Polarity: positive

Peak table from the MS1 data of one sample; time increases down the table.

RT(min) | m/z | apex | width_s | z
0.07 | 159.965 | 1.3e1 | 3 | -
0.08 | 112.954 | 1.6e1 | 3 | -
0.08 | 115.966 | 8.1e0 | 4 | -
0.11 | 101.967 | 7.1e0 | 4 | -
0.13 | 186.958 | 3.4e1 | 8 | -
0.13 | 158.005 | 1.7e1 | 6 | -
0.13 | 258.886 | 1.2e1 | 4 | -
0.14 | 126.955 | 6.6e0 | 4 | -
0.14 | 117.935 | 2.9e1 | 6 | -
0.14 | 163.940 | 8.1e0 | 5 | -
0.14 | 102.015 | 6.1e0 | 13 | -
0.15 | 111.023 | 8.5e0 | 6 | -
0.17 | 184.976 | 1.0e1 | 3 | -
0.18 | 262.856 | 9.1e0 | 4 | -
0.19 | 159.965 | 1.2e1 | 9 | -
0.21 | 129.959 | 6.1e0 | 4 | -
0.22 | 142.962 | 1.4e1 | 4 | -
0.23 | 112.959 | 1.6e1 | 15 | -
0.24 | 186.954 | 3.4e1 | 6 | -
0.24 | 139.960 | 1.0e1 | 3 | -
0.25 | 106.994 | 8.1e0 | 7 | -
0.26 | 135.945 | 2.5e1 | 5 | -
0.26 | 258.889 | 1.1e1 | 4 | -
0.26 | 111.969 | 7.1e0 | 4 | -
0.27 | 146.934 | 7.1e0 | 7 | -
0.28 | 163.937 | 8.1e0 | 3 | -
0.30 | 115.966 | 9.5e0 | 5 | -
0.30 | 241.881 | 1.8e1 | 7 | -
0.30 | 139.021 | 7.1e0 | 6 | -
0.31 | 135.950 | 1.6e1 | 3 | -
0.32 | 102.017 | 7.1e0 | 3 | -
0.35 | 182.965 | 1.0e1 | 5 | -
0.37 | 139.967 | 1.4e1 | 8 | -
0.39 | 158.007 | 1.6e1 | 6 | -
0.39 | 114.965 | 1.2e1 | 5 | -
0.39 | 243.887 | 7.1e0 | 6 | -
0.40 | 241.888 | 1.7e1 | 7 | -
0.40 | 130.009 | 8.1e0 | 5 | -
0.41 | 117.934 | 3.5e1 | 20 | -
0.41 | 140.965 | 9.1e0 | 3 | -
0.41 | 111.980 | 1.2e1 | 4 | -
0.41 | 184.989 | 8.1e0 | 4 | -
0.42 | 186.957 | 3.0e1 | 11 | -
0.44 | 105.957 | 6.9e0 | 3 | -
0.46 | 139.961 | 9.8e0 | 5 | -
0.46 | 159.957 | 8.1e0 | 5 | -
0.47 | 135.946 | 1.9e1 | 11 | -
0.47 | 107.951 | 9.1e0 | 4 | -
0.52 | 102.016 | 7.1e0 | 4 | -
0.52 | 156.970 | 8.1e0 | 6 | -
0.52 | 153.955 | 6.1e0 | 3 | -
0.53 | 115.968 | 1.1e1 | 7 | -
0.53 | 263.864 | 7.1e0 | 3 | -
0.56 | 143.962 | 2.7e1 | 10 | -
0.56 | 118.944 | 1.6e1 | 4 | -
0.56 | 158.001 | 1.3e1 | 3 | -
0.58 | 142.960 | 1.4e1 | 13 | -
0.58 | 163.943 | 1.1e1 | 4 | -
0.58 | 139.022 | 8.6e0 | 8 | -
0.59 | 107.953 | 1.3e1 | 2 | -
0.60 | 186.959 | 3.6e1 | 9 | -
0.61 | 139.969 | 1.4e1 | 5 | -
0.61 | 101.965 | 8.7e0 | 5 | -
0.62 | 130.968 | 4.3e1 | 6 | -
0.63 | 154.969 | 7.3e0 | 7 | -
0.63 | 145.934 | 3.5e1 | 4 | -
0.63 | 163.939 | 9.1e0 | 5 | -
0.64 | 149.962 | 7.1e0 | 3 | -
0.66 | 114.968 | 1.0e1 | 4 | -
0.67 | 112.110 | 1.1e1 | 5 | -
0.68 | 129.144 | 1.2e1 | 3 | -
0.69 | 244.947 | 2.2e1 | 2 | -
0.70 | 129.024 | 3.8e1 | 3 | -
0.70 | 130.017 | 2.4e1 | 4 | -
0.70 | 203.926 | 1.8e1 | 4 | -
0.70 | 102.025 | 1.4e1 | 3 | -
0.71 | 100.025 | 4.7e1 | 5 | -
0.71 | 301.898 | 3.9e1 | 4 | -
0.71 | 105.004 | 3.7e1 | 3 | -
0.71 | 496.905 | 3.5e1 | 4 | -
0.71 | 298.943 | 3.2e1 | 3 | -
0.71 | 123.045 | 2.5e1 | 5 | -
0.71 | 116.986 | 2.3e1 | 3 | -
0.71 | 754.863 | 2.0e1 | 4 | -
0.71 | 683.798 | 2.0e1 | 3 | -
0.71 | 885.780 | 1.0e1 | 2 | -
0.72 | 441.877 | 5.3e1 | 3 | -
0.72 | 445.829 | 5.3e1 | 3 | -
0.72 | 527.881 | 5.3e1 | 3 | -
0.72 | 411.921 | 4.6e1 | 4 | -
0.72 | 442.873 | 4.4e1 | 3 | -
0.72 | 285.895 | 3.8e1 | 3 | -
0.72 | 330.855 | 3.7e1 | 4 | -
0.72 | 232.925 | 3.6e1 | 4 | -
0.72 | 132.998 | 2.7e1 | 5 | -
0.72 | 901.780 | 1.1e1 | 3 | -
0.72 | 771.817 | 8.2e0 | 3 | -
0.73 | 226.988 | 4.6e1 | 3 | -
0.73 | 105.965 | 1.2e1 | 4 | -
0.74 | 151.953 | 1.5e1 | 4 | -
0.87 | 203.051 | 4.7e1 | 4 | -
0.87 | 177.063 | 4.4e1 | 5 | -
0.87 | 176.888 | 3.6e1 | 3 | -
0.87 | 118.087 | 2.7e1 | 4 | -
0.87 | 277.027 | 2.4e1 | 3 | -
0.90 | 249.038 | 3.9e1 | 4 | -
0.94 | 322.084 | 5.2e1 | 4 | -
0.94 | 112.051 | 5.0e1 | 2 | -
0.94 | 265.021 | 4.7e1 | 5 | -
0.94 | 1543.344 | 4.1e1 | 4 | 1
0.94 | 175.112 | 2.8e1 | 4 | -
0.94 | 432.170 | 2.6e1 | 3 | -
0.94 | 115.038 | 2.3e1 | 4 | -
0.95 | 133.062 | 4.1e1 | 6 | -
0.95 | 414.039 | 3.3e1 | 2 | -
0.96 | 805.183 | 3.7e1 | 3 | -
0.96 | 799.127 | 3.2e1 | 4 | -
0.96 | 861.103 | 2.8e1 | 3 | -
0.96 | 613.149 | 2.5e1 | 5 | -
0.96 | 518.992 | 3.7e1 | 4 | -
0.97 | 397.041 | 2.3e1 | 4 | -
0.98 | 652.941 | 2.0e1 | 4 | -
0.98 | 212.847 | 1.8e1 | 5 | -
0.99 | 174.890 | 2.8e1 | 7 | -
1.01 | 258.105 | 1.6e1 | 3 | -
1.01 | 592.975 | 1.3e1 | 4 | -
1.01 | 222.944 | 2.1e1 | 3 | -
1.01 | 128.954 | 9.3e0 | 3 | -
1.02 | 495.006 | 3.2e1 | 4 | -
1.02 | 576.107 | 1.0e1 | 5 | -
1.03 | 463.059 | 1.8e1 | 6 | -
1.03 | 324.014 | 1.1e1 | 5 | -
1.05 | 396.037 | 3.5e1 | 6 | -
1.06 | 175.115 | 8.2e0 | 4 | -
1.06 | 532.947 | 8.1e0 | 6 | -
1.07 | 335.054 | 1.1e1 | 7 | -
1.09 | 286.929 | 1.2e1 | 4 | -
1.09 | 105.107 | 8.6e0 | 8 | -
1.10 | 125.024 | 1.6e1 | 5 | -
1.10 | 113.022 | 1.2e1 | 5 | -
1.11 | 280.945 | 2.1e1 | 4 | -
1.11 | 229.968 | 1.0e1 | 7 | -
1.12 | 205.948 | 2.0e1 | 5 | -
1.12 | 230.991 | 1.4e1 | 4 | -
1.12 | 247.037 | 2.5e1 | 4 | -
1.12 | 321.957 | 2.2e1 | 3 | -
1.12 | 333.971 | 1.8e1 | 4 | -
1.12 | 322.091 | 6.1e0 | 4 | -
1.13 | 169.016 | 3.0e1 | 6 | -
1.13 | 322.966 | 2.6e1 | 6 | -
1.14 | 138.062 | 9.1e0 | 6 | -
1.16 | 130.052 | 3.4e1 | 7 | -
1.17 | 147.078 | 2.3e1 | 5 | -
1.18 | 157.011 | 2.4e1 | 9 | -
1.18 | 613.151 | 8.1e0 | 3 | -
1.18 | 175.120 | 7.1e0 | 4 | -
1.19 | 247.042 | 2.5e1 | 5 | -
1.19 | 138.056 | 1.0e1 | 4 | -
1.20 | 362.997 | 3.7e1 | 6 | -
1.20 | 113.965 | 2.0e1 | 14 | -
1.20 | 134.042 | 1.0e1 | 4 | -
1.20 | 133.057 | 1.0e1 | 6 | -
1.22 | 314.074 | 1.0e1 | 4 | -
1.23 | 139.033 | 1.4e1 | 4 | -
1.25 | 189.038 | 1.4e1 | 5 | -
1.25 | 297.081 | 8.1e0 | 3 | -
1.26 | 193.927 | 8.1e0 | 6 | -
1.27 | 145.043 | 7.1e0 | 5 | -
1.28 | 396.030 | 2.1e1 | 3 | -
1.28 | 134.046 | 1.3e1 | 4 | -
1.29 | 113.967 | 2.8e1 | 9 | -
1.29 | 169.010 | 2.1e1 | 3 | -
1.29 | 114.971 | 1.1e1 | 4 | -
1.29 | 173.970 | 8.1e0 | 5 | -
1.30 | 152.059 | 2.6e1 | 9 | -
1.30 | 495.007 | 1.1e1 | 4 | -
1.30 | 169.989 | 1.0e1 | 4 | -
1.31 | 308.089 | 4.0e1 | 3 | -
1.31 | 460.202 | 2.0e1 | 5 | -
1.31 | 101.022 | 1.6e1 | 5 | -
1.32 | 261.059 | 2.7e1 | 3 | -
1.33 | 161.091 | 4.6e1 | 3 | -
1.33 | 130.054 | 2.5e1 | 4 | -
1.33 | 116.073 | 9.1e0 | 8 | -
1.34 | 143.960 | 1.7e1 | 10 | -
1.34 | 113.023 | 1.0e1 | 9 | -
1.34 | 175.036 | 8.1e0 | 6 | -
1.34 | 126.968 | 8.1e0 | 8 | -
1.34 | 186.013 | 7.1e0 | 4 | -
1.35 | 158.964 | 3.8e1 | 9 | -
1.35 | 130.966 | 2.3e1 | 3 | -
1.36 | 141.019 | 6.8e0 | 2 | -
1.38 | 130.045 | 1.8e1 | 4 | -
1.39 | 115.037 | 1.3e1 | 9 | -
1.40 | 148.060 | 2.3e1 | 6 | -
1.40 | 130.969 | 2.4e1 | 9 | -
1.40 | 175.022 | 1.3e1 | 4 | -
1.40 | 134.042 | 1.3e1 | 7 | -
1.40 | 191.015 | 8.1e0 | 4 | -
1.41 | 453.968 | 2.2e1 | 4 | -
